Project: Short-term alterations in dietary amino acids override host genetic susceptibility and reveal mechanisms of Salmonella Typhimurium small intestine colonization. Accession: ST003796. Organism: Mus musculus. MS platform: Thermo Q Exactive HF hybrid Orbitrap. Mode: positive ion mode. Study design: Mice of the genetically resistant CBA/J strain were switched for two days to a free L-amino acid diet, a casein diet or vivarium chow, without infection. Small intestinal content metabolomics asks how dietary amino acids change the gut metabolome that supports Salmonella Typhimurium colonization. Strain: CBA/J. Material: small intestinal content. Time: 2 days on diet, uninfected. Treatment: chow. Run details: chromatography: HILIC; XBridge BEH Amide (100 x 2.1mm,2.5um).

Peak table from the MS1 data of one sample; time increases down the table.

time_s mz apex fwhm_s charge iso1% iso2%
590 285.1193 1.3e6 6 1 14 -
590 308.1087 7.0e5 5 - - -
590 249.1445 5.2e5 5 1 13 -
592 399.1622 4.3e5 8 - - -
592 306.0931 3.9e5 6 - - -
593 360.1401 3.9e5 6 - - -
593 775.3942 3.7e5 5 - - -
593 689.2108 1.6e6 5 1 27 9
593 509.2774 3.8e5 7 1 17 -
593 624.2344 3.8e5 5 1 34 14
594 277.1394 8.9e5 5 1 14 -
594 444.2200 4.9e5 7 1 18 -
595 305.1090 5.7e5 6 - - -
595 320.1644 1.5e6 12 - - -
595 360.1987 5.1e5 5 1 12 -
595 337.2029 4.5e5 5 2 34 -
595 833.4691 4.1e5 7 1 52 -
595 314.1457 1.8e6 6 1 13 -
595 386.1668 9.6e5 11 - - -
595 372.2240 4.9e5 7 - - -
596 293.1818 7.0e5 16 1 14 -
596 277.1506 6.7e5 5 1 12 -
596 399.1873 5.6e5 5 1 17 -
596 205.1377 5.3e5 6 - - -
596 388.2076 4.5e5 9 - - -
597 376.1460 1.4e6 7 - - -
597 833.9708 3.9e5 7 - - -
597 531.2520 3.8e5 5 1 20 11
597 333.1766 1.7e6 6 - - -
597 344.1814 1.3e6 5 1 14 -
598 365.1053 2.1e6 6 - - -
598 535.2929 9.4e5 5 2 57 -
598 181.0706 6.3e5 5 - - -
598 707.2212 5.6e5 4 1 32 -
598 460.2399 1.1e6 8 1 22 -
598 545.2789 5.7e5 7 - - -
598 472.1660 5.0e5 6 - - -
598 291.1429 4.4e5 5 - - -
598 318.1295 1.3e6 18 1 15 -
598 362.1303 4.1e5 5 - - -
598 304.1502 1.6e6 6 1 15 -
598 385.1828 1.3e6 5 1 15 -
598 163.0601 8.2e5 5 - - -
599 616.2557 3.9e5 6 - - -
599 243.1088 2.2e6 4 1 10 6
599 205.1183 1.5e6 1 - - -
599 475.2587 6.8e5 5 2 45 -
600 404.2138 8.6e5 10 1 21 -
600 195.0863 6.6e5 5 1 8 -
600 521.2929 6.1e5 5 1 22 -
600 81.0340 5.1e5 6 - - -
600 429.2455 4.1e5 8 1 21 -
600 357.1389 5.6e5 5 1 14 -
601 515.2572 7.7e5 6 1 29 -
601 563.7960 6.5e5 4 2 50 -
601 338.1747 5.8e5 13 - - -
601 205.1184 2.1e6 4 1 12 -
601 683.3956 1.0e6 5 2 72 -
601 541.1738 1.0e6 5 1 21 7
601 455.9329 4.2e5 5 3 73 -
601 305.1817 5.1e5 7 - - -
602 371.1672 5.8e5 8 1 15 -
602 617.3269 7.7e5 6 1 23 -
602 303.1774 5.5e5 5 - - -
602 289.1618 2.6e6 5 1 12 -
603 529.2728 1.1e6 7 1 20 -
603 332.1926 5.8e5 5 1 14 -
603 518.7802 5.1e5 6 2 57 -
603 621.3219 4.7e5 5 - - -
603 74.0964 2.9e6 7 - - -
603 361.2078 5.9e5 7 1 21 -
603 617.8285 4.8e5 6 - - -
604 275.1712 1.7e6 7 - - -
604 400.1461 3.8e5 7 - - -
605 360.1987 1.0e6 5 1 13 23
605 387.1619 9.0e5 6 1 12 -
605 363.1143 6.1e5 6 1 12 -
605 335.1195 5.1e5 6 1 15 -
606 359.2286 6.5e5 6 1 17 -
606 415.2296 3.7e5 6 1 24 -
606 74.0964 2.9e6 20 - - -
607 344.1450 8.2e5 5 - - -
607 689.2107 3.0e6 6 1 27 8
607 676.3258 4.4e5 4 1 27 -
607 400.2077 4.0e5 18 - - -
608 372.1512 6.7e5 9 - - -
608 543.2702 1.2e6 5 2 50 -
608 449.2392 6.4e5 9 - - -
608 357.1822 3.9e5 5 2 37 -
608 273.1443 1.2e6 6 1 13 -
609 291.1549 3.1e6 6 - - -
609 838.4046 9.7e5 5 2 78 -
609 347.1672 9.7e5 7 1 14 -
610 359.1559 7.5e5 6 - - -
610 300.1301 3.9e5 7 - - -
610 292.1582 3.8e5 6 - - -
610 234.1449 2.5e6 5 1 11 -
610 402.0640 4.9e5 5 - - -
610 315.1956 4.3e5 4 2 24 -
611 319.1723 3.8e5 6 1 16 -
